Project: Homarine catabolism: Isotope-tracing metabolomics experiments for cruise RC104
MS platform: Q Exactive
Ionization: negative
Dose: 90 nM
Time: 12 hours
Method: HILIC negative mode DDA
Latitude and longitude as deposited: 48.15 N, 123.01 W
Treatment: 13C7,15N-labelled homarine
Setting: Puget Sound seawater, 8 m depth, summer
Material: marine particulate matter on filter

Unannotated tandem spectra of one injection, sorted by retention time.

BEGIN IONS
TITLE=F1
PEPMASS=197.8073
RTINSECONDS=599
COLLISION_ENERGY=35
160.8413 37
162.8383 100
197.8074 70
END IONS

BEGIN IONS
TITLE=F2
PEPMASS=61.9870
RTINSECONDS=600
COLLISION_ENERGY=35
61.9872 100
61.9952 25
END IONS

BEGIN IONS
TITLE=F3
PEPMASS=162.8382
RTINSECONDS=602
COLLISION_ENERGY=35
80.9156 11
121.0511 1
162.8383 100
END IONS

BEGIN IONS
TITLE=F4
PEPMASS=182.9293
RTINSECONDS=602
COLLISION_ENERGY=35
61.9872 100
78.9177 27
80.9156 28
182.9294 45
END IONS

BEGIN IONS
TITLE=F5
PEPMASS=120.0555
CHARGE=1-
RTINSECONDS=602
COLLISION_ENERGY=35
61.9871 34
65.0133 2
65.9974 2
79.0289 5
105.0320 2
120.0556 100
END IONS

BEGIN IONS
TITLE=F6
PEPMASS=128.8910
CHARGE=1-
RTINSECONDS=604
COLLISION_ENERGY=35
128.8912 100
129.0912 1
END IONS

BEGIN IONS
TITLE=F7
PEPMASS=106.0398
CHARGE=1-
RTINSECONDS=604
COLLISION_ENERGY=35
59.9953 1
64.0181 11
65.0133 15
79.0290 1
106.0399 100
END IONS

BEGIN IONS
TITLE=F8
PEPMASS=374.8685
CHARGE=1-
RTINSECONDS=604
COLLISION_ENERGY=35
78.9177 100
80.9157 8
221.7490 3
276.9320 12
END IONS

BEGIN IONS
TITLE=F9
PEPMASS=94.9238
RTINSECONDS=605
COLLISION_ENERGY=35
76.9688 100
94.9239 6
END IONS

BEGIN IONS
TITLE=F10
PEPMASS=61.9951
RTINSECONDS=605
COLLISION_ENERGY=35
61.9872 100
61.9952 22
END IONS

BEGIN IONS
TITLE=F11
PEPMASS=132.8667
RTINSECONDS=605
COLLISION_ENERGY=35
91.0289 1
93.0001 1
132.8668 100
END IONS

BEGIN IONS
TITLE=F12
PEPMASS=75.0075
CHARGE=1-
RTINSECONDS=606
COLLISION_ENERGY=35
59.9661 13
69.5048 5
72.5590 6
72.9917 4
75.0075 100
END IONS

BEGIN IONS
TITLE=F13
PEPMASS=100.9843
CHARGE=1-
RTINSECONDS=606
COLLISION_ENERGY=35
60.9918 91
63.9947 100
END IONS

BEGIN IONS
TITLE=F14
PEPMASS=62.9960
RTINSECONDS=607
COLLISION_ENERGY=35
60.9919 1
62.9962 100
END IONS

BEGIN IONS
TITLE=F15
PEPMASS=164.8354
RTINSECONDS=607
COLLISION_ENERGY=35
61.9871 1
80.9155 1
82.0399 2
121.0284 3
149.0085 1
164.8355 100
END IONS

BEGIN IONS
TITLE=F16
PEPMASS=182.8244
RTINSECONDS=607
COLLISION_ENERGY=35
61.9872 100
78.9177 41
80.9156 43
182.8243 70
END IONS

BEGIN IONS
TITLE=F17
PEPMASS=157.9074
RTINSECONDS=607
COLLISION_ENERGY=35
61.9871 100
78.9176 6
92.0493 4
157.9073 68
END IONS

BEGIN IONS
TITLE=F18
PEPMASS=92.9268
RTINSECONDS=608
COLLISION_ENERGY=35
65.0133 11
65.0384 2
65.9973 5
66.0166 1
73.0103 4
73.0741 1
74.9895 1
92.9268 100
END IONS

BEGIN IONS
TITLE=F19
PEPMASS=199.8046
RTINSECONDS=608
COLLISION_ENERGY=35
78.9177 9
162.8383 100
164.8353 92
199.8045 99
END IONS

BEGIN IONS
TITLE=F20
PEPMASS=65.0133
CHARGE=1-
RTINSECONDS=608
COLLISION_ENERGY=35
64.0056 2
64.9691 1
65.0133 100
END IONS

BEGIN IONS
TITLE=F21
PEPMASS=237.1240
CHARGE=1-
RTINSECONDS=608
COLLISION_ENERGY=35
60.0805 2
67.8815 2
73.0392 2
78.9176 5
80.9156 9
94.9240 2
105.9631 2
110.9249 2
132.8853 2
144.8689 4
150.9627 2
193.1340 7
210.0786 3
237.1242 100
END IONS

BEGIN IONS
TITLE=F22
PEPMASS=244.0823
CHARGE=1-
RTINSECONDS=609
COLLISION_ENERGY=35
71.0127 5
99.0076 5
110.0599 14
121.0283 6
123.0442 5
142.0864 9
150.0552 100
167.0580 59
168.0660 7
182.0816 16
185.0688 10
200.0922 12
226.0719 11
244.0826 65
END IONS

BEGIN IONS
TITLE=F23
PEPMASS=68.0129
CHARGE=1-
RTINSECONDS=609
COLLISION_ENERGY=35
50.0024 40
59.1930 1
61.4863 1
65.9973 4
68.0130 100
END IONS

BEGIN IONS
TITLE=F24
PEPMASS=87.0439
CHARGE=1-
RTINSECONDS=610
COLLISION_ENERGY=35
53.6151 6
60.1424 6
63.4379 7
63.8393 6
72.6857 6
72.7799 6
72.7935 7
79.5089 6
79.5859 6
83.2338 6
87.0439 100
END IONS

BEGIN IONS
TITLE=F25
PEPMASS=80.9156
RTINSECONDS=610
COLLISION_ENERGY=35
80.9156 100
END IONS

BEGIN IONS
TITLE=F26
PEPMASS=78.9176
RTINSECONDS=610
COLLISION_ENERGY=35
78.9177 100
END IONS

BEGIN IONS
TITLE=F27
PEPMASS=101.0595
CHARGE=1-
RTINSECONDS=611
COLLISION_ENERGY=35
58.0287 21
61.9758 7
93.0501 9
101.0596 100
END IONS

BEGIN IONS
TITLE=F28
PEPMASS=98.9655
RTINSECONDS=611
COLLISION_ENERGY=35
53.0212 87
62.0705 81
70.8911 86
76.9848 100
96.0222 87
END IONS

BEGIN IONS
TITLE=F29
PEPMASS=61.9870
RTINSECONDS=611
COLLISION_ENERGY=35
61.9872 100
61.9952 18
END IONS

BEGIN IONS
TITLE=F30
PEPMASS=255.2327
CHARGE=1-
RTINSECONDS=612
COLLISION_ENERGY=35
78.9176 2
80.9156 5
92.9267 2
138.8742 1
144.8688 2
198.9543 2
200.9504 1
216.9648 1
219.8450 1
255.2329 100
END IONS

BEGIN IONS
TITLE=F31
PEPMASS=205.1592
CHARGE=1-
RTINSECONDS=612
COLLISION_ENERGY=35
74.0236 1
78.9177 16
80.9157 6
87.0551 1
128.8914 1
131.0451 2
132.8856 1
144.8688 4
146.8659 13
160.8425 1
161.0560 1
189.1277 1
190.0047 1
205.1593 100
END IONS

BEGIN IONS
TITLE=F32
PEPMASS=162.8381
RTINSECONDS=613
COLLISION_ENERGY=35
80.9156 4
82.0397 1
121.0509 1
162.8383 100
END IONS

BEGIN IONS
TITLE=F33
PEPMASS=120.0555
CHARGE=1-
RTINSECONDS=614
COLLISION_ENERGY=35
55.0674 2
61.9872 55
65.0133 3
79.0289 4
120.0556 100
END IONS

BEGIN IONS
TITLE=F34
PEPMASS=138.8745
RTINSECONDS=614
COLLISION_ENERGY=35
78.9177 35
80.9156 100
138.8743 57
END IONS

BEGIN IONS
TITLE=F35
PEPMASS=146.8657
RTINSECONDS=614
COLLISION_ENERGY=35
61.9872 1
105.0447 1
106.0402 1
112.9231 1
120.0556 1
146.8659 100
END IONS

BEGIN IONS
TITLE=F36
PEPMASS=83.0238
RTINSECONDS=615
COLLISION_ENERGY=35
65.0135 1
77.0758 1
83.0239 100
END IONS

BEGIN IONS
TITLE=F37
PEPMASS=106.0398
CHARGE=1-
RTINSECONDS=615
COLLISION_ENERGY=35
50.0231 1
50.0247 1
54.9803 1
59.9953 2
64.0181 10
65.0132 15
106.0399 100
END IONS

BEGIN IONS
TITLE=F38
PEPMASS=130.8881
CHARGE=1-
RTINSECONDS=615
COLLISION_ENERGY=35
65.0133 1
89.0133 2
130.8882 100
END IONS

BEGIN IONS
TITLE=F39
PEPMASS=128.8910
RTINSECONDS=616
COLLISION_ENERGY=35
128.8911 100
END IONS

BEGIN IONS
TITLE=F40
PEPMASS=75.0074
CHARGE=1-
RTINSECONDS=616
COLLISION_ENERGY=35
59.4058 3
59.5623 2
59.5737 2
59.9660 10
64.5206 2
66.9604 2
70.0643 3
72.9919 4
73.1603 2
75.0075 100
END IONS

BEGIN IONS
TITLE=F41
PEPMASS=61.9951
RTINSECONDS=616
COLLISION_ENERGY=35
61.9871 100
61.9951 15
END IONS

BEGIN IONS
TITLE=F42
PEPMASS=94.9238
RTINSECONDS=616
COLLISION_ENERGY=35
76.9688 100
94.9239 10
END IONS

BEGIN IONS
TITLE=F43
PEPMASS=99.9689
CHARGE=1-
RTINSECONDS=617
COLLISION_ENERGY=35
58.0286 100
59.0037 15
93.0124 19
97.9950 17
END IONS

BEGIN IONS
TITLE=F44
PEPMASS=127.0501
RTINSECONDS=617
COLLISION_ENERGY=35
65.9993 1
75.9827 1
81.0446 14
127.0502 100
END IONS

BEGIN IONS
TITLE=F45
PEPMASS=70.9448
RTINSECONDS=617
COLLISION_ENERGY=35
50.5226 7
57.3403 8
63.7854 7
64.2322 8
66.3586 9
67.0167 8
70.9449 100
END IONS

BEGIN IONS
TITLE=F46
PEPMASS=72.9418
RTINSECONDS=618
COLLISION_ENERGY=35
60.2177 8
63.7738 10
63.9842 9
64.9139 10
69.4290 10
72.9419 100
END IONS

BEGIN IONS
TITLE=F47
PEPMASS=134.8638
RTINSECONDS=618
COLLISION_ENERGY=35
75.0075 1
99.9246 1
134.8643 100
END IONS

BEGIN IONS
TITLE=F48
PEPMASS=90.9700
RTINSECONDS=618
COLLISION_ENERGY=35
50.0024 26
59.9661 4
64.0094 2
64.0181 5
65.0134 3
66.9114 1
74.9896 18
75.9610 3
83.8864 1
90.9702 100
END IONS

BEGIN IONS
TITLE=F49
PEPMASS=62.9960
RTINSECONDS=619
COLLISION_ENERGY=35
62.9962 100
END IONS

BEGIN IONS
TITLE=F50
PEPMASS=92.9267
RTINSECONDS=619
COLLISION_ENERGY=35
65.0133 3
65.0384 1
65.9973 2
73.0103 3
92.9268 100
END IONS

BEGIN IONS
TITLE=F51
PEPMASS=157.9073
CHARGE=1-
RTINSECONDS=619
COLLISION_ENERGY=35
61.9872 100
92.0494 5
157.9074 69
END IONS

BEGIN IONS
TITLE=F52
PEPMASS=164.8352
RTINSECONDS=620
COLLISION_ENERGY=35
82.0399 2
121.0283 3
147.0800 1
149.0085 1
164.8355 100
END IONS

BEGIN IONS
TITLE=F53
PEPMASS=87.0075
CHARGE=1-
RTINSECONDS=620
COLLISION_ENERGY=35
63.9874 27
70.0121 26
75.9562 22
76.0750 24
87.0074 100
END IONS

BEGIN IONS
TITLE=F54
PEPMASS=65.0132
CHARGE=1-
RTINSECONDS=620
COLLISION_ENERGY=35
63.9612 1
64.0055 2
64.9691 1
64.9884 1
65.0133 100
END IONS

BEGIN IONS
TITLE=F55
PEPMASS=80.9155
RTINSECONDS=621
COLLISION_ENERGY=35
80.9156 100
80.9640 1
81.0446 1
END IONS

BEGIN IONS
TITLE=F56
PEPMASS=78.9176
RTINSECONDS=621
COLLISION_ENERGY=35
78.9176 100
END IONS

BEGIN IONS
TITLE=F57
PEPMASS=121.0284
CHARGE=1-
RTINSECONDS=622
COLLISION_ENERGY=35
61.9871 21
65.0133 23
65.9973 29
74.8731 15
93.0333 35
94.9917 18
101.0156 16
121.0284 100
END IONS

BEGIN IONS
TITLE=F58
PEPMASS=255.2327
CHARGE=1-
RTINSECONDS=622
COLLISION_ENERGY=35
92.9268 1
144.8689 3
198.9536 3
216.9648 1
219.8447 1
255.2329 100
END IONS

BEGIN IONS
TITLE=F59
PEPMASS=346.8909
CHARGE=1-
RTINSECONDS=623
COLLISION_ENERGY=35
56.8889 2
86.9476 3
121.0423 2
151.9411 3
162.0355 2
182.7992 3
228.9170 3
270.2763 3
273.1309 3
274.8936 100
292.9044 56
310.9146 53
346.8915 5
END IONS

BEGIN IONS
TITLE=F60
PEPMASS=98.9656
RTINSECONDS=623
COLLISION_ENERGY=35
54.9993 83
60.0288 72
60.9919 100
73.0100 94
END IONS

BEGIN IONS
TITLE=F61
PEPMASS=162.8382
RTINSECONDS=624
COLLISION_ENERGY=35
80.9157 1
121.0509 2
136.0506 1
162.8383 100
END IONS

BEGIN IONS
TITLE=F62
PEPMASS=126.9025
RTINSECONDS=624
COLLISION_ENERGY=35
72.6914 4
72.7341 4
81.0446 40
126.9026 100
END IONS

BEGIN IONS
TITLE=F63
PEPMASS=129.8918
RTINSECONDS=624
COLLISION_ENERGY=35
65.0133 9
89.0133 3
129.8919 100
END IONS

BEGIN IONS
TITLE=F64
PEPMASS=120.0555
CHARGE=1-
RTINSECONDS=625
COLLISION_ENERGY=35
61.9872 12
65.0133 6
65.9974 2
79.0289 3
80.0337 1
120.0557 100
END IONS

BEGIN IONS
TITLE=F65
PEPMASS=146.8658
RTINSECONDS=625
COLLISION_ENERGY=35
65.0134 1
105.0447 1
146.8658 100
END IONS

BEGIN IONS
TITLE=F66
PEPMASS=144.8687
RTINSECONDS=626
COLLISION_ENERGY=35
83.0489 1
101.0596 2
118.0399 5
144.8688 100
END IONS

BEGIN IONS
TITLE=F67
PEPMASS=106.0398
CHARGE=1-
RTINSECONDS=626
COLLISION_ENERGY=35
59.0343 1
59.9954 1
64.0181 11
64.9559 1
65.0133 18
79.0289 1
81.9445 1
92.9025 1
106.0399 100
END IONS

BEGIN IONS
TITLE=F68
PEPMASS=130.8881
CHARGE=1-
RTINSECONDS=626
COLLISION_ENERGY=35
65.0133 1
89.0133 1
130.8882 100
END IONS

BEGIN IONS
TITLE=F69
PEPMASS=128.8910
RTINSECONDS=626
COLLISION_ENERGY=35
128.8911 100
129.0909 1
END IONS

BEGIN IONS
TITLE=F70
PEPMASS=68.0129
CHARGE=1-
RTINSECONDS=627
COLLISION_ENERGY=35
50.0024 31
65.9973 4
68.0130 100
END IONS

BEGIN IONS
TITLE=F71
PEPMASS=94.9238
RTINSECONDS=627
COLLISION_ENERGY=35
76.9688 100
94.9239 14
END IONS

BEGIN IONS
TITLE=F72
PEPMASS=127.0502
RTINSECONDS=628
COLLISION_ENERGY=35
53.0628 2
72.9229 2
81.0446 12
112.8567 1
127.0502 100
END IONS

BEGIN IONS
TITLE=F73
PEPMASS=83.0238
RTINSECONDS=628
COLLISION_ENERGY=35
82.9529 1
82.9599 1
83.0239 100
END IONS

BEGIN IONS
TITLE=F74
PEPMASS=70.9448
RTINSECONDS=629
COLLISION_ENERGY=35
56.0526 6
58.5027 5
64.3990 7
64.5152 6
67.2961 5
70.9449 100
END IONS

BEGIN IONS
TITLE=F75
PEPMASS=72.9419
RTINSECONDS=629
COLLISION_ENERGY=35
51.2715 5
55.7320 5
56.8601 5
64.1320 5
70.3371 4
72.9419 100
END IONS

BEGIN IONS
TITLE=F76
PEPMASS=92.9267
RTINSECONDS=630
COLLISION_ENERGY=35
65.0132 8
65.9973 4
73.0104 2
92.9268 100
END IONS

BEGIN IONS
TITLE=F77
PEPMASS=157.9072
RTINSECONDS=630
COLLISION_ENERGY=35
61.9871 100
92.0494 6
157.9074 72
END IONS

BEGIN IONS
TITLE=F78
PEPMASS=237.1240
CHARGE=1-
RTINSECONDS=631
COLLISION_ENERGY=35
54.0817 2
134.9589 2
144.8689 3
185.2280 3
193.1340 9
222.1308 8
237.1242 100
END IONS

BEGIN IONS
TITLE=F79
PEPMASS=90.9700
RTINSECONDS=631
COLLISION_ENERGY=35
50.0024 15
64.0057 2
64.0181 6
65.0133 3
74.9896 16
90.9702 100
END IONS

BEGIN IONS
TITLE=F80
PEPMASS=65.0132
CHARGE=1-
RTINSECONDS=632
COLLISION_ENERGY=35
64.0055 3
64.9690 1
65.0133 100
END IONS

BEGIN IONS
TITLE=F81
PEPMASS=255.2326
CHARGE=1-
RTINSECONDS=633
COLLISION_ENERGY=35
57.8940 1
70.0959 1
92.9267 1
108.8536 1
144.8687 4
145.8613 1
148.9003 1
149.0418 1
187.9419 1
198.9539 2
216.9635 1
219.8447 1
255.2329 100
END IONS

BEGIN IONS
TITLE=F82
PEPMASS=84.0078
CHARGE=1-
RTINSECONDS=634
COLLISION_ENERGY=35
60.9855 89
64.9573 100
END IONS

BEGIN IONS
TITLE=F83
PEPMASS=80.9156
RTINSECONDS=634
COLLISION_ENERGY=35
80.9156 100
80.9640 2
81.0446 2
END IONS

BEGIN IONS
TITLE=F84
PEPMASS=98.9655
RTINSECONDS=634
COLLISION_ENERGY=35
55.1173 62
60.7672 70
60.9920 78
69.3891 71
70.9756 76
73.8628 100
85.5687 75
88.5445 80
END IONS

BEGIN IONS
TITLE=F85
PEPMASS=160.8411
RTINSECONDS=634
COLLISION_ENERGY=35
80.9156 1
160.8413 100
END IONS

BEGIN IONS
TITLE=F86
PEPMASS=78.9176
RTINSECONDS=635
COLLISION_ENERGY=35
78.9176 100
END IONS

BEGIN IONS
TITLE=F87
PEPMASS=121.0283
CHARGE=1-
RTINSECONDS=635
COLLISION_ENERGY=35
64.0085 14
65.9974 22
75.0548 12
75.9370 13
76.0384 15
93.0334 17
94.9918 14
121.0284 100
END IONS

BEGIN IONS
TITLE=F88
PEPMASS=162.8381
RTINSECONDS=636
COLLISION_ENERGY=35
119.0490 1
121.0509 2
162.8383 100
END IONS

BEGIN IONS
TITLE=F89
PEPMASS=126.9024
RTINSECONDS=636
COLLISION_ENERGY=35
72.9041 3
81.0445 4
86.9298 3
126.9026 100
END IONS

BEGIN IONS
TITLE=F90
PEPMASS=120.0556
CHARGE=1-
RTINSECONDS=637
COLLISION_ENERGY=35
61.9871 10
65.0133 5
65.9024 2
75.9984 2
76.0340 2
79.0289 3
81.9363 2
120.0556 100
END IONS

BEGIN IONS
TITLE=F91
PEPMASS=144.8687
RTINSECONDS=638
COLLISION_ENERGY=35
72.9420 1
83.0490 1
101.0596 2
118.0400 3
144.8688 100
END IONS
